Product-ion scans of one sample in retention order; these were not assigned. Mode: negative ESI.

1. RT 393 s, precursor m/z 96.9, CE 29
52.7[2]
96.8[100]

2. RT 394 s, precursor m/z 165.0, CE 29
73.8[33]
74.8[25]
100.8[27]
101.8[81]
102.7[23]
117.9[19]
120.9[42]
132.0[20]
132.9[35]
136.0[37]
137.0[100]
147.0[18]
148.9[55]
165.0[36]

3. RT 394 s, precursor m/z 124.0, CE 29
59.6[5]
60.7[6]
61.8[100]
79.0[19]
79.7[79]
91.7[6]
92.8[4]
103.7[9]
105.0[21]
105.9[5]
123.9[39]

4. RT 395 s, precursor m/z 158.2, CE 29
111.2[1]
111.8[2]
113.0[2]
114.0[1]
114.9[2]
139.0[1]
158.1[100]

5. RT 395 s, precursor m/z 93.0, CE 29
59.9[1]
92.8[100]

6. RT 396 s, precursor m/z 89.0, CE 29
87.8[7]
88.7[100]

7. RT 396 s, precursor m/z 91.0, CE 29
88.9[1]
90.7[100]

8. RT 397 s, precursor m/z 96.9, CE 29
52.7[3]
96.7[100]

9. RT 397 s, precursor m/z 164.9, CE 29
73.8[35]
74.7[26]
92.9[21]
100.7[20]
101.7[99]
102.9[17]
120.8[54]
133.0[30]
133.9[15]
136.0[34]
136.7[100]
148.9[61]
150.0[13]
165.0[40]

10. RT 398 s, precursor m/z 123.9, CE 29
61.8[100]
79.2[25]
79.8[57]
103.7[6]
104.9[24]
105.7[5]
123.9[45]

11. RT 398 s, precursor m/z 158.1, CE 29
111.9[1]
112.8[2]
113.9[1]
114.9[1]
138.9[1]
140.9[1]
157.9[100]

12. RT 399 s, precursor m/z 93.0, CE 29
60.9[1]
92.7[100]

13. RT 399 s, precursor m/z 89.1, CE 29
88.0[9]
88.8[100]

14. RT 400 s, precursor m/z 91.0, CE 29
89.8[11]
90.9[100]

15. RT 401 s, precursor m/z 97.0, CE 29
52.7[3]
96.7[100]

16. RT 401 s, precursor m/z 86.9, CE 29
85.7[11]
86.8[100]

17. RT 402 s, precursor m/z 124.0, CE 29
59.8[4]
61.7[100]
79.1[17]
79.8[96]
91.9[10]
104.0[14]
104.9[19]
105.9[5]
123.8[71]

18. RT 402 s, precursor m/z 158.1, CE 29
96.9[1]
111.0[1]
111.9[2]
112.9[1]
114.9[1]
129.0[1]
138.9[1]
141.0[1]
158.0[100]

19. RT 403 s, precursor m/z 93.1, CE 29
72.9[1]
73.8[1]
92.8[100]

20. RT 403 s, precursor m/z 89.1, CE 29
88.0[13]
88.7[100]

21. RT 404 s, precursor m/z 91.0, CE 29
71.9[1]
72.9[1]
89.0[1]
90.7[100]

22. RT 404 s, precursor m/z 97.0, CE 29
52.6[2]
96.8[100]

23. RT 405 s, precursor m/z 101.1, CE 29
72.8[1]
81.9[2]
100.8[100]

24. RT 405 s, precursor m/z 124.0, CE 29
61.8[100]
79.2[24]
79.9[62]
103.8[7]
104.8[15]
105.9[4]
124.0[46]

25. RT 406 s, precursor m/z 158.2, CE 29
111.5[2]
112.8[2]
138.9[1]
158.1[100]

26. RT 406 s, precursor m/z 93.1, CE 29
62.0[1]
92.8[100]

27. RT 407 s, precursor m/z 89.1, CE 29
87.8[9]
88.8[100]

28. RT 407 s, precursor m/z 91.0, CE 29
60.0[1]
63.0[1]
71.0[1]
75.0[1]
88.9[1]
90.7[100]

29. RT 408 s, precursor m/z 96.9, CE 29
52.6[4]
78.9[1]
96.7[100]

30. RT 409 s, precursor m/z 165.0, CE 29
73.8[34]
74.8[26]
100.8[13]
101.8[69]
102.8[14]
120.9[70]
132.9[25]
134.1[20]
135.8[37]
136.8[100]
147.0[13]
148.2[14]
148.9[44]
165.0[20]

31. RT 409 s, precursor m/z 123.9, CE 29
61.7[100]
79.2[21]
79.8[68]
104.8[7]
123.8[41]

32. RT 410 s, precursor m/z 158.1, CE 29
111.0[1]
112.0[2]
112.8[1]
114.1[1]
128.9[1]
138.9[1]
139.9[1]
158.1[100]

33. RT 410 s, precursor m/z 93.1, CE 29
60.0[1]
73.9[2]
92.8[100]

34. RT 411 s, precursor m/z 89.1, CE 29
71.0[1]
88.8[100]

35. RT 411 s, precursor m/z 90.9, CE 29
71.9[1]
90.8[100]

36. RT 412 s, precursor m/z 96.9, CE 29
52.6[4]
96.8[100]

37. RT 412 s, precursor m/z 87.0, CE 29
85.8[10]
86.8[100]

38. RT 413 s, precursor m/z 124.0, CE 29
61.8[100]
79.3[30]
79.9[39]
92.9[4]
104.7[7]
123.9[53]

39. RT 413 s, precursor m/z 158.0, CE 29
111.7[1]
112.8[3]
139.0[1]
140.0[1]
158.1[100]

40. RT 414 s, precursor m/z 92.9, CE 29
90.1[1]
92.8[100]

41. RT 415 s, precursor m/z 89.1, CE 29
87.9[8]
88.8[100]

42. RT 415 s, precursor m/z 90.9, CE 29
61.0[1]
71.9[1]
90.8[100]

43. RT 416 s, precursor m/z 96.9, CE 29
52.8[3]
96.6[100]

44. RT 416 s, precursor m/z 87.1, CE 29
85.8[8]
86.7[100]

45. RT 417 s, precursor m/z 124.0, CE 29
61.7[100]
79.1[14]
79.8[61]
104.8[8]
123.9[49]

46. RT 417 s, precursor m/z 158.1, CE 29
111.0[1]
112.9[2]
114.0[1]
139.0[2]
158.1[100]

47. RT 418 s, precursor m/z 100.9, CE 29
81.8[3]
82.9[1]
100.8[100]

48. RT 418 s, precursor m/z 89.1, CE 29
88.7[100]

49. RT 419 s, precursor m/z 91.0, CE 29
61.0[1]
70.9[1]
89.1[1]
90.8[100]

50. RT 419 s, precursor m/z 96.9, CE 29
52.8[3]
96.8[100]

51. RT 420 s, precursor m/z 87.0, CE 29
86.2[35]
86.8[100]

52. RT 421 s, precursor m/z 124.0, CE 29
61.7[100]
79.1[6]
79.7[45]
104.0[5]
104.9[6]
105.9[5]
124.0[30]

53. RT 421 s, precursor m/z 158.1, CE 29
112.8[2]
139.0[2]
141.0[1]
158.1[100]

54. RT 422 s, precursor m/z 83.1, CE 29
81.8[3]
82.7[100]

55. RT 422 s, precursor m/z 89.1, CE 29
87.8[8]
88.9[100]

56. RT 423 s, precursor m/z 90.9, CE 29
60.9[1]
73.0[1]
75.9[1]
90.7[100]

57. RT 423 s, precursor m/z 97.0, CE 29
52.6[3]
96.8[100]

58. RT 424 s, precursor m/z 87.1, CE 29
85.9[4]
86.8[100]

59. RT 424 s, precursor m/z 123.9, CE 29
61.7[100]
79.1[21]
79.9[49]
104.9[7]
123.9[54]

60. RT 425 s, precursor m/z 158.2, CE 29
113.0[2]
129.0[1]
139.0[3]
141.0[1]
158.1[100]

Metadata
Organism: Nicotiana tabacum
Method: LC-MS negative ion mode, Thermo LTQ
Strain: White Burley
Material: leaf
Data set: M-CMV infected Nicotiana tabacum
